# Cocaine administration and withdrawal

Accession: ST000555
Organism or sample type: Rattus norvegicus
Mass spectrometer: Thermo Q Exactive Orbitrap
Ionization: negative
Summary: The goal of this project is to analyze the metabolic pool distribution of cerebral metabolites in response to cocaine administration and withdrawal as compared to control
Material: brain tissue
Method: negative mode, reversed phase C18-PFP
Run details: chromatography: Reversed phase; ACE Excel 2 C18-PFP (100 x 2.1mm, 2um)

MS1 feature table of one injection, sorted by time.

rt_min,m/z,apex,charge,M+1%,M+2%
5.22,886.5,1.2e4,-,-,-
5.22,307.1,1.1e4,-,-,-
5.22,944.2,9.6e3,-,-,-
5.22,894.6,9.0e3,-,-,-
5.22,829.6,8.6e3,1,56,-
5.22,389.4,8.5e3,-,-,-
5.22,855.9,7.8e3,-,-,-
5.22,486.3,7.6e3,-,-,-
5.22,797.8,7.4e3,-,-,-
5.22,322.3,6.6e3,-,-,-
5.22,390.2,6.5e3,-,-,-
5.22,735.0,6.1e3,-,-,-
5.22,165.1,6.0e3,-,-,-
5.22,395.5,5.7e3,-,-,-
5.23,663.3,3.0e4,1,22,-
5.23,939.9,2.9e4,-,-,-
5.23,986.6,1.6e4,-,-,-
5.23,803.8,1.4e4,-,-,-
5.23,443.0,1.3e4,-,-,-
5.23,535.7,1.2e4,-,-,-
5.23,836.6,1.1e4,-,-,-
5.23,452.3,1.1e4,-,-,-
5.23,513.2,1.0e4,-,-,-
5.23,927.5,7.7e3,-,-,-
5.23,883.2,7.3e3,-,-,-
5.23,158.1,6.8e3,-,-,-
5.23,511.3,6.1e3,-,-,-
5.23,667.1,5.7e3,-,-,-
5.24,821.6,2.7e4,-,-,-
5.24,497.5,2.6e4,-,-,-
5.24,435.3,2.3e4,-,-,-
5.24,238.3,2.2e4,-,-,-
5.24,347.3,1.7e4,-,-,-
5.24,759.5,1.6e4,-,-,-
5.24,660.6,1.4e4,-,-,-
5.24,866.0,1.3e4,-,-,-
5.24,371.2,1.2e4,-,-,-
5.24,709.5,1.2e4,-,-,-
5.24,479.4,1.2e4,-,-,-
5.24,694.8,1.1e4,-,-,-
5.24,860.2,1.1e4,-,-,-
5.24,580.6,1.0e4,-,-,-
5.24,704.3,1.0e4,-,-,-
5.24,951.9,1.0e4,-,-,-
5.24,925.8,9.9e3,-,-,-
5.24,909.8,9.7e3,-,-,-
5.24,612.7,9.4e3,-,-,-
5.24,731.4,9.1e3,-,-,-
5.24,151.0,8.2e3,-,-,-
5.24,674.8,7.9e3,-,-,-
5.24,491.4,7.8e3,-,-,-
5.24,628.7,7.3e3,-,-,-
5.24,123.0,6.3e3,-,-,-
5.24,539.4,6.0e3,-,-,-
5.24,749.2,5.8e3,-,-,-
5.24,475.2,2.4e4,-,-,-
5.24,440.6,2.1e4,-,-,-
5.24,474.3,1.9e4,-,-,-
5.24,436.4,1.8e4,-,-,-
5.24,569.1,1.8e4,1,39,-
5.24,901.5,1.7e4,-,-,-
5.24,475.9,1.4e4,-,-,-
5.24,867.5,1.4e4,-,-,-
5.24,863.5,1.4e4,-,-,-
5.24,981.2,1.4e4,-,-,-
5.24,719.1,1.3e4,-,-,-
5.24,842.2,1.3e4,-,-,-
5.24,973.8,1.3e4,1,65,-
5.24,629.5,1.2e4,-,-,-
5.24,410.4,1.2e4,-,-,-
5.24,516.2,1.0e4,-,-,-
5.24,135.1,9.9e3,-,-,-
5.24,739.5,9.4e3,-,-,-
5.24,159.0,9.3e3,-,-,-
5.24,575.8,9.2e3,-,-,-
5.24,736.3,8.5e3,-,-,-
5.24,675.6,7.2e3,-,-,-
5.24,505.5,7.1e3,-,-,-
5.24,955.3,7.0e3,-,-,-
5.24,702.7,6.6e3,-,-,-
5.24,548.3,6.4e3,1,47,-
5.25,429.1,2.0e4,-,-,-
5.25,448.7,1.9e4,-,-,-
5.25,517.3,1.8e4,-,-,-
5.25,473.4,1.8e4,-,-,-
5.25,321.2,1.7e4,-,-,-
5.25,745.4,1.7e4,-,-,-
5.25,811.6,1.7e4,1,69,-
5.25,438.4,1.6e4,-,-,-
5.25,264.5,1.6e4,-,-,-
5.25,911.2,1.4e4,-,-,-
5.25,820.2,1.4e4,-,-,-
5.25,522.4,1.2e4,1,30,-
5.25,659.9,1.2e4,-,-,-
5.25,881.8,1.1e4,-,-,-
5.25,933.2,1.0e4,-,-,-
5.25,773.3,8.7e3,-,-,-
5.25,668.9,8.5e3,-,-,-
5.25,335.2,8.0e3,-,-,-
5.25,968.9,7.2e3,-,-,-
5.25,554.5,6.8e3,-,-,-
5.25,604.6,6.2e3,-,-,-
5.25,650.4,5.8e3,-,-,-
5.26,293.3,3.2e4,-,-,-
5.26,310.3,2.9e4,-,-,-
5.26,890.6,2.4e4,1,54,-
5.26,317.1,2.1e4,-,-,-
5.26,565.1,1.7e4,1,52,-
5.26,856.3,1.5e4,-,-,-
5.26,913.9,1.3e4,1,61,-
5.26,930.5,1.0e4,-,-,-
5.26,726.5,9.9e3,-,-,-
5.26,352.5,9.2e3,-,-,-
5.26,342.3,8.9e3,-,-,-
5.26,665.4,7.4e3,-,-,-
5.26,807.2,7.2e3,-,-,-
5.26,231.2,6.9e3,-,-,-
5.26,432.8,5.6e3,-,-,-
5.26,939.2,3.6e4,-,-,-
5.26,567.4,2.0e4,-,-,-
5.26,958.1,1.2e4,-,-,-
5.26,823.6,1.2e4,1,75,-
5.26,564.3,1.1e4,-,-,-
5.26,659.4,1.1e4,-,-,-
5.26,477.3,8.7e3,-,-,-
5.26,631.7,7.1e3,-,-,-
5.26,882.1,6.3e3,-,-,-
5.26,992.1,6.2e3,-,-,-
5.27,359.3,3.0e4,-,-,-
5.27,980.9,1.2e4,-,-,-
5.27,715.5,1.2e4,-,-,-
5.27,905.4,8.9e3,1,68,-
5.27,909.2,8.6e3,-,-,-
5.27,527.2,8.2e3,-,-,-
5.27,483.0,8.1e3,-,-,-
5.27,844.2,8.0e3,-,-,-
5.27,380.6,7.8e3,-,-,-
5.27,800.5,7.0e3,-,-,-
5.28,263.2,2.9e4,-,-,-
5.28,309.2,2.7e4,-,-,-
5.28,957.6,1.8e4,-,-,-
5.28,383.1,1.7e4,-,-,-
5.28,375.2,1.4e4,-,-,-
5.28,928.2,1.3e4,-,-,-
5.28,732.2,6.6e3,-,-,-
5.28,542.2,2.6e4,-,-,-
5.28,929.0,2.4e4,1,52,-
5.28,184.1,2.2e4,-,-,-
5.28,269.3,2.1e4,-,-,-
5.28,958.5,1.9e4,-,-,-
5.28,284.3,1.8e4,-,-,-
5.28,999.2,1.4e4,-,-,-
5.28,643.2,1.4e4,-,-,-
5.28,382.7,1.3e4,-,-,-
5.28,932.2,1.0e4,-,-,-
5.28,561.7,9.9e3,-,-,-
5.28,962.4,9.5e3,-,-,-
5.28,370.6,8.6e3,-,-,-
5.28,727.5,7.9e3,-,-,-
5.28,672.9,7.2e3,-,-,-
5.28,744.4,7.1e3,-,-,-
5.28,449.4,7.0e3,-,-,-
5.28,288.5,6.7e3,-,-,-
5.28,499.5,6.4e3,-,-,-
5.28,846.2,6.3e3,-,-,-
5.28,364.3,6.2e3,-,-,-
5.28,684.3,6.1e3,-,-,-
5.29,951.6,3.5e4,-,-,-
5.29,291.2,2.9e4,1,29,-
5.29,543.1,1.8e4,-,-,-
5.29,959.0,1.8e4,-,-,-
5.29,675.2,1.6e4,-,-,-
5.29,728.6,1.5e4,-,-,-
5.29,416.2,1.4e4,-,-,-
5.29,682.4,1.4e4,-,-,-
5.29,351.3,1.3e4,-,-,-
5.29,448.6,1.3e4,-,-,-
5.29,862.4,1.3e4,-,-,-
5.29,372.3,1.2e4,-,-,-
5.29,483.5,1.1e4,-,-,-
5.29,971.2,8.3e3,-,-,-
5.29,921.3,8.1e3,-,-,-
5.29,931.2,8.1e3,-,-,-
5.29,540.3,6.8e3,-,-,-
5.30,810.6,3.4e4,-,-,-
5.30,478.7,1.4e4,-,-,-
5.30,639.3,1.4e4,-,-,-
5.30,849.2,1.4e4,-,-,-
5.30,927.0,1.3e4,-,-,-
5.30,447.6,1.2e4,-,-,-
5.30,880.2,1.2e4,-,-,-
5.30,219.2,9.5e3,-,-,-
5.30,722.9,9.1e3,-,-,-
5.30,970.0,7.3e3,-,-,-
5.30,699.6,7.0e3,-,-,-
5.30,669.7,6.2e3,-,-,-
5.30,964.7,5.9e3,-,-,-
5.30,470.4,2.9e4,1,47,-
5.30,887.7,2.5e4,-,-,-
5.30,615.2,2.2e4,-,-,-
5.30,905.1,1.4e4,-,-,-
5.30,478.4,1.4e4,-,-,-
5.30,402.3,1.3e4,-,-,-
5.30,924.2,1.3e4,1,87,-
5.30,461.6,1.2e4,-,-,-
5.30,393.3,1.2e4,-,-,-
5.30,600.9,1.1e4,-,-,-
5.30,610.4,9.6e3,-,-,-
5.30,450.4,8.7e3,-,-,-
5.30,513.3,8.4e3,-,-,-
5.30,690.7,8.1e3,-,-,-
5.30,922.8,7.4e3,-,-,-
5.30,758.8,6.8e3,-,-,-
5.30,165.1,6.0e3,-,-,-
5.31,938.8,3.0e4,-,-,-
5.31,482.3,1.8e4,-,-,-
5.31,658.0,1.7e4,-,-,-
5.31,456.1,1.4e4,-,-,-
5.31,915.5,1.3e4,-,-,-
5.31,867.2,1.2e4,-,-,-
5.31,797.9,1.2e4,-,-,-
5.31,404.3,1.1e4,-,-,-
5.31,838.5,1.0e4,-,-,-
5.31,796.6,8.3e3,-,-,-
5.31,812.1,7.2e3,-,-,-
5.31,829.8,7.0e3,-,-,-
5.31,427.3,3.5e4,1,35,-
5.31,658.6,2.4e4,-,-,-
5.31,622.7,1.9e4,-,-,-
5.31,94.9,1.5e4,-,-,-
5.31,941.1,1.3e4,-,-,-
5.31,784.5,1.3e4,-,-,-
5.31,642.2,1.2e4,-,-,-
5.31,771.5,1.2e4,-,-,-
5.31,984.2,1.2e4,-,-,-
5.31,493.0,1.2e4,-,-,-
5.31,348.1,1.2e4,-,-,-
5.31,390.3,1.1e4,-,-,-
5.31,674.9,1.1e4,-,-,-
5.31,223.2,7.2e3,-,-,-
5.32,864.0,3.1e4,-,-,-
5.32,950.1,3.1e4,1,82,-
5.32,425.3,3.1e4,-,-,-
5.32,849.7,2.8e4,-,-,-
5.32,295.2,2.8e4,-,-,-
5.32,157.0,2.3e4,-,-,-
5.32,916.2,2.1e4,-,-,-
5.32,296.4,1.8e4,-,-,-
5.32,987.5,1.7e4,-,-,-
5.32,431.3,1.7e4,-,-,-
5.32,653.3,1.5e4,-,-,-
5.32,497.4,1.4e4,-,-,-
5.32,361.2,1.4e4,-,-,-
5.32,623.8,1.3e4,-,-,-
5.32,411.3,1.2e4,-,-,-
5.32,676.3,1.1e4,-,-,-
5.32,390.9,1.0e4,-,-,-
5.32,413.4,9.4e3,-,-,-
5.32,761.7,9.2e3,-,-,-
5.32,814.5,7.1e3,-,-,-
5.33,439.4,2.5e4,-,-,-
5.33,943.3,2.5e4,-,-,-
5.33,636.4,1.8e4,-,-,-
5.33,637.2,1.6e4,-,-,-
5.33,804.4,1.2e4,-,-,-
5.33,441.4,1.1e4,-,-,-
5.33,374.9,1.1e4,-,-,-
5.33,613.3,9.1e3,-,-,-
5.33,536.8,8.9e3,-,-,-
5.33,259.2,8.3e3,-,-,-
5.33,608.8,3.3e4,-,-,-
5.33,810.0,3.1e4,-,-,-
5.33,680.8,2.7e4,-,-,-
5.33,919.5,2.5e4,-,-,-
5.33,360.4,2.0e4,-,-,-
5.33,406.4,2.0e4,-,-,-
5.33,880.6,1.8e4,-,-,-
5.33,627.4,1.8e4,-,-,-
5.33,945.3,1.6e4,-,-,-
5.33,338.2,1.5e4,-,-,-
5.33,480.4,1.5e4,-,-,-
5.33,710.6,1.3e4,-,-,-
5.33,490.4,1.2e4,-,-,-
5.34,403.6,3.5e4,-,-,-
5.34,586.4,3.2e4,-,-,-
5.34,659.0,3.1e4,-,-,-
5.34,973.1,3.0e4,-,-,-
5.34,972.2,2.9e4,-,-,-
5.34,902.4,2.8e4,-,-,-
5.34,184.9,2.7e4,-,-,-
5.34,663.1,2.6e4,-,-,-
5.34,681.5,2.3e4,-,-,-
5.34,465.4,2.1e4,-,-,-
5.34,962.7,2.0e4,-,-,-
5.34,313.3,2.0e4,-,-,-
5.34,900.7,1.9e4,-,-,-
5.34,843.6,1.9e4,-,-,-
5.34,287.1,1.9e4,-,-,-
5.34,936.6,1.6e4,-,-,-
5.34,852.4,1.4e4,-,-,-
5.34,317.4,1.3e4,-,-,-
5.34,840.6,1.2e4,-,-,-
5.34,936.0,1.0e4,-,-,-
5.34,724.6,9.6e3,-,-,-
5.34,319.4,8.3e3,-,-,-
5.34,419.4,7.4e3,-,-,-
5.35,684.3,3.3e4,-,-,-
5.35,622.3,3.0e4,-,-,-
5.35,544.4,2.6e4,-,-,-
5.35,901.7,2.5e4,-,-,-
5.35,655.3,2.3e4,-,-,-
5.35,693.3,2.2e4,-,-,-
5.35,895.2,2.2e4,1,50,-
5.35,712.4,1.9e4,-,-,-
5.35,410.3,1.8e4,-,-,-
5.35,599.4,1.8e4,-,-,-
5.35,545.4,1.7e4,-,-,-
5.35,197.1,1.6e4,-,-,-
5.35,937.5,1.6e4,-,-,-
5.35,742.6,1.6e4,-,-,-
5.35,918.2,1.6e4,-,-,-
5.35,868.7,1.5e4,-,-,-
5.35,793.8,1.4e4,-,-,-
5.35,476.4,1.3e4,-,-,-
5.35,137.1,1.3e4,-,-,-
5.35,911.7,1.3e4,-,-,-
5.35,492.1,1.2e4,-,-,-
5.35,731.0,8.2e3,-,-,-
5.35,947.7,8.2e3,-,-,-
5.35,201.1,6.9e3,-,-,-
5.35,612.4,3.1e4,-,-,-
5.35,861.9,2.3e4,-,-,-
5.35,542.3,2.0e4,-,-,-
5.35,221.2,2.0e4,-,-,-
5.35,171.2,2.0e4,-,-,-
5.35,790.8,1.8e4,-,-,-
5.35,692.6,1.5e4,-,-,-
5.35,952.3,1.4e4,-,-,-
5.35,492.5,1.4e4,-,-,-
5.35,479.2,9.9e3,-,-,-
5.35,369.2,9.8e3,-,-,-
5.35,818.4,9.2e3,-,-,-
5.36,315.2,3.5e4,-,-,-
5.36,700.7,2.4e4,-,-,-
5.36,353.3,2.3e4,-,-,-
5.36,701.6,2.1e4,-,-,-
5.36,835.7,1.7e4,-,-,-
5.36,963.4,1.2e4,-,-,-
5.37,286.8,3.0e4,-,-,-
5.37,653.3,2.4e4,-,-,-
5.37,921.6,1.8e4,-,-,-
5.37,427.4,7.0e3,-,-,-
5.37,903.6,3.1e4,-,-,-
5.37,851.5,1.7e4,-,-,-
5.37,812.7,1.4e4,-,-,-
5.37,518.5,1.3e4,-,-,-
5.37,863.0,1.2e4,-,-,-
5.37,487.2,1.2e4,-,-,-
5.38,645.5,3.4e4,-,-,-
5.38,834.6,3.3e4,-,-,-
5.38,485.2,3.1e4,-,-,-
5.38,373.3,3.0e4,-,-,-
5.38,388.1,2.9e4,-,-,-
5.38,635.2,2.7e4,-,-,-
5.38,738.5,2.6e4,-,-,-
5.38,891.3,2.6e4,-,-,-
5.38,703.3,2.3e4,-,-,-
5.38,351.6,2.3e4,-,-,-
5.38,342.2,2.2e4,-,-,-
5.38,929.7,2.2e4,-,-,-
5.38,745.9,2.0e4,-,-,-
5.38,675.6,2.0e4,-,-,-
5.38,548.6,2.0e4,-,-,-
5.38,627.2,1.9e4,-,-,-
5.38,101.0,1.9e4,-,-,-
5.38,651.4,1.9e4,-,-,-
5.38,699.5,1.8e4,-,-,-
5.38,626.3,1.7e4,-,-,-
5.38,784.7,1.5e4,-,-,-
5.38,513.4,1.4e4,-,-,-
5.38,910.4,1.4e4,-,-,-
5.38,628.8,1.4e4,-,-,-
5.38,466.4,1.1e4,-,-,-
5.38,289.1,9.1e3,-,-,-
5.38,500.1,8.5e3,-,-,-
5.38,161.0,7.4e3,-,-,-
5.39,760.8,3.4e4,1,48,-
5.39,400.9,3.3e4,-,-,-
5.39,926.3,3.1e4,1,76,-
5.39,367.3,2.8e4,-,-,-
5.39,671.0,2.6e4,-,-,-
5.39,643.0,2.6e4,1,57,-
5.39,205.1,2.5e4,-,-,-
5.39,842.4,2.4e4,-,-,-
5.39,312.3,2.2e4,-,-,-
5.39,913.5,2.2e4,-,-,-
5.39,635.7,2.2e4,-,-,-
5.39,392.7,2.0e4,-,-,-
5.39,440.5,2.0e4,-,-,-
5.39,203.3,1.8e4,-,-,-
